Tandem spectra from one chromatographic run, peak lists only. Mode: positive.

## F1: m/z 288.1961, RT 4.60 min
130.0628 = 2
146.0612 = 4
147.0645 = 2
158.0610 = 4
159.0689 = 24
160.0714 = 2
162.0557 = 5
172.0760 = 8
173.0809 = 2
174.0573 = 2
175.0624 = 17
176.0683 = 4
183.0686 = 3
184.0764 = 8
185.0809 = 3
188.0697 = 6
198.0917 = 15
199.0943 = 3
212.1060 = 2
226.1200 = 2
286.1814 = 21
288.1967 = 100

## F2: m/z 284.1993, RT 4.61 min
146.0587 = 8
156.0809 = 9
158.0600 = 24
159.0673 = 57
160.0753 = 17
162.0545 = 16
172.0753 = 25
173.0795 = 14
174.0592 = 7
175.0628 = 25
176.0665 = 7
183.0696 = 17
184.0740 = 73
185.0843 = 22
186.0608 = 37
188.0699 = 9
198.0915 = 100
199.0980 = 13
212.1068 = 16
226.1234 = 12
240.1352 = 13
284.2023 = 53

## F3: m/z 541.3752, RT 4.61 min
270.1857 = 100
271.1888 = 15
272.2016 = 89
273.2049 = 9

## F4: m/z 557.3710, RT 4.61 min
270.1853 = 91
271.1934 = 15
272.2017 = 100
273.2055 = 15
284.1986 = 5
286.1815 = 26
287.1794 = 7
288.1971 = 29

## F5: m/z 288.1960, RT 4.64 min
130.0670 = 2
146.0593 = 5
147.0670 = 4
158.0601 = 5
159.0678 = 17
160.0719 = 2
162.0545 = 4
172.0761 = 6
174.0555 = 2
175.0625 = 22
176.0681 = 5
183.0675 = 4
184.0754 = 9
185.0833 = 2
186.0685 = 4
188.0725 = 8
189.0760 = 2
198.0909 = 11
199.0974 = 3
214.1200 = 2
286.1823 = 21
288.1980 = 100

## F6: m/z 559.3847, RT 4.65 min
270.1846 = 11
272.2025 = 100
273.2064 = 16
286.1806 = 34
287.1761 = 4
288.1962 = 26
289.1984 = 7

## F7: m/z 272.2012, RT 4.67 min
159.0681 = 28
160.0715 = 3
172.0760 = 14
173.0767 = 2
175.0605 = 2
184.0757 = 9
185.0815 = 6
186.0873 = 3
270.1843 = 10
272.2017 = 100

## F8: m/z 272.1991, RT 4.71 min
118.0579 = 2
147.0666 = 2
159.0674 = 33
160.0697 = 4
168.0815 = 3
172.0760 = 13
173.0823 = 4
175.0610 = 6
176.0690 = 3
184.0744 = 13
185.0810 = 12
186.0816 = 6
188.0737 = 3
242.1519 = 1
270.1877 = 16
272.2002 = 100

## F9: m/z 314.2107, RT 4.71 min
146.0606 = 7
158.0585 = 14
159.0666 = 47
160.0694 = 11
162.0555 = 13
172.0723 = 50
173.0761 = 5
174.0553 = 8
175.0588 = 16
176.0706 = 8
184.0741 = 28
185.0798 = 8
186.0901 = 16
188.0754 = 10
196.0740 = 6
198.0942 = 9
202.0850 = 7
212.1035 = 8
216.1021 = 11
263.1090 = 5
296.2009 = 10
314.2111 = 100

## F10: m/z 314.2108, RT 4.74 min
146.0580 = 9
158.0572 = 13
159.0675 = 40
160.0714 = 13
162.0553 = 8
172.0733 = 40
173.0820 = 4
174.0582 = 9
175.0594 = 11
176.0669 = 5
183.0649 = 5
184.0760 = 17
186.0898 = 4
188.0694 = 8
196.0750 = 5
198.0882 = 7
200.0975 = 5
210.0925 = 5
230.1126 = 4
296.1985 = 7
312.2091 = 6
314.2093 = 100

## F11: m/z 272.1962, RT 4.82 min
100.0740 = 6
146.0539 = 8
158.0580 = 5
159.0680 = 44
160.0742 = 15
168.0822 = 5
172.0757 = 56
173.0797 = 7
174.0482 = 4
175.0638 = 33
176.0712 = 16
184.0703 = 30
185.0843 = 22
186.0604 = 16
187.1143 = 6
188.0707 = 10
198.0822 = 6
202.0909 = 7
215.1665 = 8
228.1665 = 6
270.1837 = 27
272.1987 = 100

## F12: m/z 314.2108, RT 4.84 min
146.0600 = 11
158.0569 = 13
159.0667 = 39
160.0721 = 6
162.0558 = 12
172.0757 = 32
173.0765 = 4
174.0550 = 10
175.0614 = 25
176.0696 = 6
183.0667 = 6
184.0765 = 25
185.0764 = 8
186.0724 = 3
188.0683 = 16
198.0893 = 6
199.0892 = 4
212.1067 = 6
224.1027 = 4
296.1991 = 9
312.2080 = 5
314.2128 = 100

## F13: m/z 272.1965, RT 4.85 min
130.0600 = 6
147.0691 = 15
159.0665 = 27
162.0578 = 5
172.0761 = 24
173.0798 = 13
174.0623 = 4
175.0619 = 18
176.0711 = 6
179.0764 = 7
184.0741 = 31
185.0848 = 16
186.0625 = 10
192.1791 = 5
198.1036 = 7
201.1080 = 7
213.1238 = 7
214.0803 = 6
217.8772 = 7
226.1492 = 5
270.1871 = 28
272.1991 = 100

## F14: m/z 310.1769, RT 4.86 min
132.0448 = 9
143.0693 = 10
144.0392 = 8
145.0431 = 10
147.0731 = 13
158.0597 = 26
159.0671 = 50
163.0574 = 9
172.0741 = 16
174.0455 = 8
175.0687 = 13
183.0647 = 23
184.0722 = 100
185.0834 = 46
188.0660 = 10
196.0673 = 9
198.0887 = 16
210.0878 = 8
224.1025 = 18
230.1157 = 10
238.1165 = 12
270.1770 = 9

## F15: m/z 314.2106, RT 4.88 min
146.0633 = 7
158.0609 = 5
159.0675 = 35
160.0708 = 15
162.0582 = 10
172.0751 = 21
174.0567 = 10
175.0625 = 40
176.0653 = 7
183.0713 = 4
184.0761 = 32
185.0808 = 7
188.0720 = 12
189.0748 = 5
196.0759 = 7
198.0930 = 4
202.0858 = 6
212.1079 = 5
226.1247 = 4
296.2042 = 9
312.2244 = 9
314.2125 = 100

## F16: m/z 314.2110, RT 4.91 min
146.0621 = 8
158.0602 = 14
159.0674 = 42
160.0721 = 9
162.0559 = 9
172.0756 = 29
173.0767 = 6
174.0579 = 10
175.0628 = 29
176.0686 = 10
183.0655 = 6
184.0729 = 17
185.0833 = 6
186.0882 = 9
188.0688 = 17
198.0915 = 6
200.1029 = 4
210.0884 = 5
216.1022 = 9
296.1983 = 11
312.2274 = 8
314.2118 = 100

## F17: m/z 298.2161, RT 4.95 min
111.0660 = 2
123.1113 = 1
132.0811 = 1
146.0641 = 2
159.0676 = 22
160.0726 = 9
168.0818 = 3
172.0757 = 20
173.0805 = 6
175.0590 = 2
183.0583 = 1
184.0751 = 18
185.0820 = 12
186.0832 = 4
198.0895 = 4
200.1045 = 3
210.0877 = 2
211.0889 = 2
216.1022 = 1
273.1392 = 1
296.1961 = 7
298.2161 = 100

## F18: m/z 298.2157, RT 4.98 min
130.0598 = 1
146.0539 = 1
159.0659 = 27
160.0740 = 4
168.0772 = 7
172.0752 = 26
173.0817 = 4
175.0615 = 1
184.0751 = 26
185.0819 = 13
186.0897 = 4
187.0941 = 2
196.0750 = 1
198.0941 = 4
210.0967 = 2
211.0968 = 3
221.1253 = 1
228.1371 = 1
270.1869 = 1
296.1995 = 7
298.2161 = 100

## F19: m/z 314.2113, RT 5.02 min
146.0589 = 5
158.0592 = 14
159.0675 = 35
160.0729 = 9
162.0549 = 6
172.0751 = 31
173.0810 = 5
174.0543 = 7
175.0619 = 19
176.0673 = 8
183.0675 = 4
184.0760 = 12
186.0898 = 7
188.0691 = 16
198.0900 = 13
199.0967 = 5
210.0916 = 4
212.1066 = 4
216.0994 = 5
296.2031 = 4
312.2243 = 7
314.2114 = 100

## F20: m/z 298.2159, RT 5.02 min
158.0576 = 2
159.0668 = 27
160.0711 = 3
168.0798 = 3
172.0759 = 29
173.0814 = 7
175.0617 = 2
184.0746 = 46
185.0825 = 14
186.0895 = 9
198.0913 = 6
210.0953 = 2
296.1989 = 3
298.2165 = 100

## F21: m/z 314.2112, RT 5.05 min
146.0585 = 10
147.0661 = 4
158.0591 = 7
159.0674 = 31
160.0742 = 10
162.0553 = 6
172.0772 = 18
174.0570 = 6
175.0620 = 25
176.0692 = 9
183.0670 = 4
184.0748 = 12
188.0685 = 21
189.0790 = 4
198.0928 = 8
199.0938 = 4
200.0773 = 4
210.0906 = 5
216.1010 = 5
296.2004 = 6
312.2238 = 4
314.2106 = 100

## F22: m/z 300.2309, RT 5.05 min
159.0676 = 29
172.0758 = 21
173.0802 = 4
184.0734 = 21
185.0835 = 9
186.0914 = 4
198.0917 = 4
298.2162 = 61
300.2319 = 100

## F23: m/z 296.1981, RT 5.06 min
158.0576 = 14
159.0673 = 57
160.0741 = 8
168.0832 = 17
170.0611 = 7
172.0768 = 23
182.0996 = 4
183.0684 = 9
184.0753 = 100
185.0839 = 47
186.0883 = 26
197.0783 = 6
198.0863 = 13
199.0919 = 9
210.0954 = 4
296.1968 = 20

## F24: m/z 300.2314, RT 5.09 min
159.0676 = 28
160.0705 = 4
172.0763 = 18
173.0807 = 4
184.0741 = 19
185.0827 = 14
186.0929 = 7
298.2159 = 61
300.2317 = 100

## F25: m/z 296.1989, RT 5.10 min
156.0846 = 4
158.0564 = 4
159.0677 = 69
160.0721 = 4
168.0768 = 10
169.0777 = 4
172.0754 = 24
173.0806 = 9
184.0750 = 100
185.0827 = 67
186.0910 = 26
198.0856 = 6
198.1626 = 6
199.0945 = 13
209.1180 = 5
210.0968 = 5
211.1067 = 7
296.2003 = 20

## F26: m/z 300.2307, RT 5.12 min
159.0671 = 26
160.0718 = 3
168.0826 = 3
172.0760 = 15
173.0820 = 5
184.0731 = 18
185.0809 = 12
186.0908 = 4
198.0900 = 2
298.2166 = 47
300.2321 = 100

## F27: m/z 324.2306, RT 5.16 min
120.0473 = 13
144.0392 = 7
145.0508 = 7
146.0273 = 9
156.0848 = 6
159.0659 = 20
160.0712 = 14
168.0849 = 6
170.0221 = 6
172.0684 = 42
173.0523 = 7
175.0560 = 6
184.0747 = 60
185.0901 = 31
186.0922 = 25
190.0340 = 9
198.0872 = 36
200.1059 = 6
210.0918 = 16
212.1014 = 6
268.0021 = 8
324.2308 = 100

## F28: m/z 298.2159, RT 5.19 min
159.0684 = 36
160.0703 = 3
168.0802 = 5
172.0771 = 21
184.0759 = 39
185.0823 = 20
186.0896 = 10
198.0902 = 5
298.2170 = 100

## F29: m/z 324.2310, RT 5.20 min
130.0673 = 3
146.0277 = 6
159.0656 = 18
160.0694 = 9
168.0812 = 6
172.0738 = 56
173.0804 = 4
177.0436 = 4
184.0734 = 28
185.0757 = 13
186.0864 = 11
190.0336 = 7
198.0881 = 29
199.0945 = 15
213.0989 = 3
224.1027 = 5
225.1151 = 14
227.8298 = 5
228.1089 = 4
240.1334 = 4
271.1943 = 4
324.2319 = 100

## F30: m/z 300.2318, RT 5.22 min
159.0677 = 24
160.0723 = 3
172.0759 = 15
173.0804 = 3
184.0752 = 19
185.0822 = 11
186.0891 = 5
198.0918 = 3
298.2171 = 46
300.2337 = 100

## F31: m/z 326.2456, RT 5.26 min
117.0565 = 2
146.0331 = 3
159.0662 = 22
160.0730 = 8
172.0737 = 32
173.0794 = 16
183.0931 = 2
184.0755 = 19
185.0834 = 6
186.0932 = 5
187.0974 = 3
190.0300 = 5
198.0890 = 12
199.1032 = 3
200.1128 = 3
212.1076 = 5
214.1195 = 6
223.1022 = 3
224.1062 = 5
240.1439 = 3
324.2329 = 48
326.2484 = 100

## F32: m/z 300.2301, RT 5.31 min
130.0603 = 4
144.0472 = 5
158.0584 = 6
159.0728 = 7
171.0901 = 4
172.0772 = 19
173.0840 = 8
174.0711 = 5
175.0565 = 5
176.0699 = 5
184.0723 = 14
185.0844 = 9
188.0703 = 7
211.0820 = 4
224.1984 = 5
244.1709 = 5
298.2147 = 17
300.2330 = 100

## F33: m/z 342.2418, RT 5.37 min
158.0573 = 10
159.0649 = 35
160.0755 = 10
172.0718 = 33
173.0706 = 8
175.0553 = 8
184.0724 = 25
185.0875 = 8
186.0822 = 18
196.0717 = 14
198.0916 = 23
200.0999 = 13
212.1005 = 9
214.1197 = 9
228.1174 = 9
229.1294 = 8
244.1294 = 18
245.1445 = 9
280.1568 = 9
324.2230 = 13
340.2240 = 40
342.2395 = 100

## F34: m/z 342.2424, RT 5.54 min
144.0466 = 7
158.0578 = 7
159.0700 = 34
160.0727 = 8
162.0586 = 5
172.0739 = 18
173.0795 = 6
176.0629 = 12
184.0709 = 13
188.0725 = 13
196.0757 = 9
198.0878 = 14
199.0925 = 7
204.0926 = 6
240.1429 = 6
245.1371 = 10
246.1361 = 9
324.2295 = 22
324.3372 = 6
325.2478 = 9
340.2293 = 21
342.2440 = 100

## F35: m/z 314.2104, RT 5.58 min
70.0636 = 10
72.0840 = 5
129.1022 = 6
144.0392 = 6
146.0598 = 14
147.0690 = 10
159.0693 = 11
172.0749 = 15
174.0605 = 8
175.0608 = 19
176.0641 = 18
184.0750 = 8
186.0538 = 10
188.0723 = 18
200.0961 = 10
202.0944 = 8
208.1100 = 5
228.0991 = 6
286.2183 = 6
287.9247 = 10
296.3351 = 5
314.2132 = 100

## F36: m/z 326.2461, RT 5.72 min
159.0679 = 38
160.0716 = 13
172.0479 = 30
172.0689 = 19
184.0734 = 66
185.0851 = 27
186.0864 = 9
190.0327 = 29
193.0278 = 15
199.0968 = 8
212.1102 = 9
225.1050 = 13
232.1210 = 12
255.1165 = 10
284.2047 = 9
291.1562 = 8
310.3213 = 7
326.2464 = 100

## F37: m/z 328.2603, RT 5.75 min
125.0642 = 7
145.0509 = 6
146.0274 = 11
159.0697 = 40
172.0756 = 10
173.0799 = 15
184.0725 = 17
185.0808 = 15
186.0604 = 9
188.0573 = 8
190.0292 = 9
221.1069 = 14
229.1595 = 7
257.1678 = 10
263.1203 = 9
273.1398 = 12
311.1650 = 7
311.2999 = 8
326.2499 = 63
328.2637 = 100

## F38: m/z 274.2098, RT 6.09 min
146.0580 = 5
147.0612 = 15
155.0591 = 7
159.0692 = 6
172.0803 = 8
175.0559 = 17
186.0432 = 8
188.0745 = 19
200.0696 = 6
202.1080 = 8
230.1541 = 5
232.1505 = 6
244.1710 = 8
245.1771 = 5
258.1850 = 40
259.1986 = 14
271.1835 = 6
272.1996 = 30
274.2129 = 100

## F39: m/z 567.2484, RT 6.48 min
95.0752 = 7
135.1165 = 6
161.0529 = 11
196.0776 = 7
248.1001 = 6
265.0441 = 8
271.1939 = 9
282.1456 = 7
286.1880 = 6
294.0634 = 100
295.0650 = 31
310.2094 = 8
312.0758 = 7
356.1515 = 8
389.8994 = 6
434.3053 = 7
456.9631 = 10
564.5822 = 7
567.2436 = 20

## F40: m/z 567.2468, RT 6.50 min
165.1062 = 5
183.0555 = 6
199.1686 = 5
266.0639 = 6
268.1787 = 6
270.1745 = 6
283.1309 = 6
286.2222 = 8
294.0600 = 100
295.0584 = 20
310.2200 = 5
310.3098 = 5
315.1455 = 4
327.0351 = 8
351.9410 = 4
525.3049 = 4
550.4042 = 7
550.5089 = 4
565.4359 = 5
567.2411 = 39

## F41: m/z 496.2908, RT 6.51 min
166.0905 = 6
191.1020 = 7
194.1274 = 9
329.1364 = 11
337.0821 = 10
381.2500 = 7
397.2617 = 7
481.3281 = 7
496.2896 = 100

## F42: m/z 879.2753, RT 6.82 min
116.0517 = 9
172.1160 = 27
286.0327 = 5
471.1047 = 100
472.1076 = 21
473.1017 = 48
474.1003 = 5

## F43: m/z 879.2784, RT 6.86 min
116.0559 = 6
172.1142 = 21
471.1044 = 100
472.1082 = 11
473.1072 = 46
474.1045 = 8

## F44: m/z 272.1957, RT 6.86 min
159.0658 = 97
160.0764 = 71
162.0583 = 39
173.0720 = 45
175.0567 = 82
184.0789 = 66
185.0845 = 90
186.0792 = 35
188.0733 = 94
198.0740 = 52
258.1713 = 31
270.1884 = 100

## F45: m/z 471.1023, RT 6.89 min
116.0529 = 24
117.0564 = 8
159.0696 = 10
172.1130 = 100
173.1220 = 20
186.0872 = 8
195.1154 = 9
242.9869 = 7
244.1508 = 10
268.1695 = 7
284.0339 = 7
286.0507 = 9
287.0606 = 9
311.2965 = 15
314.2198 = 8
339.1348 = 7
368.3575 = 21
369.3663 = 7
370.3463 = 10
468.4497 = 24
469.3775 = 17
471.1031 = 17

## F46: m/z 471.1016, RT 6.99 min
102.0860 = 12
116.0539 = 8
123.1183 = 12
172.1126 = 96
173.1147 = 21
174.1207 = 8
270.0192 = 13
286.0344 = 14
288.0214 = 11
289.1367 = 8
311.2896 = 17
312.2989 = 13
337.2930 = 8
368.3510 = 100
369.3579 = 45
370.3766 = 8
394.3799 = 8
403.3289 = 9
444.2978 = 10
468.4383 = 17
469.3747 = 20
471.0995 = 24

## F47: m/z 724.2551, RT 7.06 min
415.1077 = 6
627.1817 = 5
667.2035 = 9
669.2094 = 5
683.2372 = 100
684.2424 = 26
685.2330 = 32
685.4377 = 53
686.2374 = 9
686.4449 = 22

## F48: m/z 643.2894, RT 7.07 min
172.0925 = 6
241.0738 = 5
261.1503 = 9
276.1622 = 6
284.1638 = 8
286.1813 = 8
288.1967 = 6
330.2849 = 7
375.1731 = 6
426.2426 = 9
517.3483 = 7
581.8606 = 5
628.8534 = 6
641.5309 = 11
643.2961 = 100

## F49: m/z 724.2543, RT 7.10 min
333.0300 = 4
359.0561 = 8
415.1137 = 4
433.1126 = 7
667.2007 = 10
669.2028 = 5
683.2387 = 85
684.2361 = 24
685.2358 = 39
685.4409 = 100
686.2423 = 10
686.4420 = 33
687.4246 = 4

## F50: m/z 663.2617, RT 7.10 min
258.1924 = 9
261.1757 = 12
270.1996 = 10
272.2023 = 13
274.1650 = 9
276.1615 = 14
276.9364 = 10
286.1771 = 9
327.0780 = 22
383.1341 = 35
384.1466 = 12
413.2886 = 9
439.1965 = 35
440.2266 = 9
495.2648 = 92
496.2689 = 37
551.3334 = 100
552.3507 = 16
553.3406 = 12
607.3984 = 26
644.2930 = 9
661.4822 = 11

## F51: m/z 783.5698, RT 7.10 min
122.0976 = 25
140.0745 = 4
146.9850 = 10
160.0768 = 5
226.9469 = 6
260.1730 = 5
281.1747 = 4
301.1440 = 8
367.1606 = 4
372.2714 = 5
393.2975 = 100
394.3033 = 15
395.2953 = 7
413.2669 = 42
414.2643 = 5
415.2707 = 6
433.8438 = 7
434.8933 = 5
439.1841 = 5
440.1999 = 5
452.3048 = 6
723.5225 = 6

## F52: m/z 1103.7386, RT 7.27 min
441.2967 = 58
442.2978 = 15
685.4368 = 100
686.4366 = 40
687.4417 = 7

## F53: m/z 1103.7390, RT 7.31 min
436.3215 = 4
441.2966 = 63
442.2989 = 16
685.4370 = 100
686.4387 = 40
687.4396 = 8

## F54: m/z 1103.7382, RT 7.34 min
436.3182 = 7
437.3236 = 8
441.2962 = 70
442.2958 = 17
685.4358 = 100
686.4364 = 47
687.4401 = 6

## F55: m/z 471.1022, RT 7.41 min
116.0507 = 46
162.0242 = 7
172.1161 = 100
173.1122 = 9
174.1200 = 10
184.1603 = 6
207.0526 = 7
208.0719 = 6
270.0075 = 6
285.0207 = 6
288.0418 = 6
311.2915 = 35
328.3167 = 13
329.3162 = 8
368.3414 = 45
369.3605 = 15
370.3504 = 7
423.3606 = 8
427.2516 = 6
468.2985 = 6
468.4301 = 23
469.3812 = 25

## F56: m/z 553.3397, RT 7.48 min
120.0608 = 9
122.0917 = 7
172.1161 = 5
209.0759 = 5
260.1600 = 12
272.2018 = 5
286.1849 = 5
298.3369 = 12
331.1630 = 5
332.2194 = 5
369.0890 = 5
441.2070 = 13
442.1232 = 5
444.9019 = 6
472.4747 = 6
497.2734 = 100
498.2822 = 19
499.2885 = 7
534.4749 = 7
550.4635 = 5
550.6241 = 59
551.6223 = 18

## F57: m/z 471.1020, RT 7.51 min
107.0787 = 14
116.0493 = 16
117.0491 = 9
120.0820 = 8
172.1169 = 100
173.1206 = 11
190.1518 = 9
247.3074 = 14
261.1588 = 11
286.0374 = 19
288.0336 = 10
311.2905 = 65
312.2973 = 12
328.3279 = 13
330.1669 = 8
368.3547 = 73
369.3595 = 12
370.3645 = 8
423.3758 = 7
468.4294 = 25
469.3614 = 11
471.1052 = 21

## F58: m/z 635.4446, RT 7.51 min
158.9646 = 7
226.9546 = 16
272.2024 = 7
304.1209 = 5
363.2596 = 5
406.3174 = 5
421.3715 = 6
457.3581 = 9
459.3641 = 8
499.3809 = 5
509.2975 = 8
512.3695 = 5
631.4413 = 6
633.4754 = 5
635.4480 = 100

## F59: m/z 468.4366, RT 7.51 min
102.0841 = 5
116.0513 = 27
172.0078 = 10
172.1131 = 54
208.0637 = 15
226.0529 = 11
268.0121 = 10
286.0238 = 9
288.2023 = 8
297.2791 = 15
311.2871 = 100
328.3131 = 21
329.2525 = 8
346.1065 = 14
349.0774 = 8
368.3496 = 56
369.3489 = 21
425.3322 = 10
437.3390 = 10
465.3811 = 8
466.3978 = 8

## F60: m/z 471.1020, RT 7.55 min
116.0532 = 36
123.1185 = 9
129.9910 = 8
172.1182 = 100
173.1241 = 25
175.1402 = 9
213.1700 = 9
260.1607 = 9
266.9801 = 11
285.0331 = 11
286.0324 = 20
288.0326 = 11
292.1036 = 14
311.2891 = 32
312.3010 = 9
315.1574 = 9
317.0046 = 8
368.3550 = 96
369.3473 = 8
454.4186 = 10
468.4206 = 8
469.3597 = 22

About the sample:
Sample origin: Pseudomonas aeruginosa
MS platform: microTOF LC
Extract: ethyl acetate/methanol
Genotype: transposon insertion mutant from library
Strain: PA14
Title: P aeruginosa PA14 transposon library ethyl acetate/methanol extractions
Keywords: proteomics
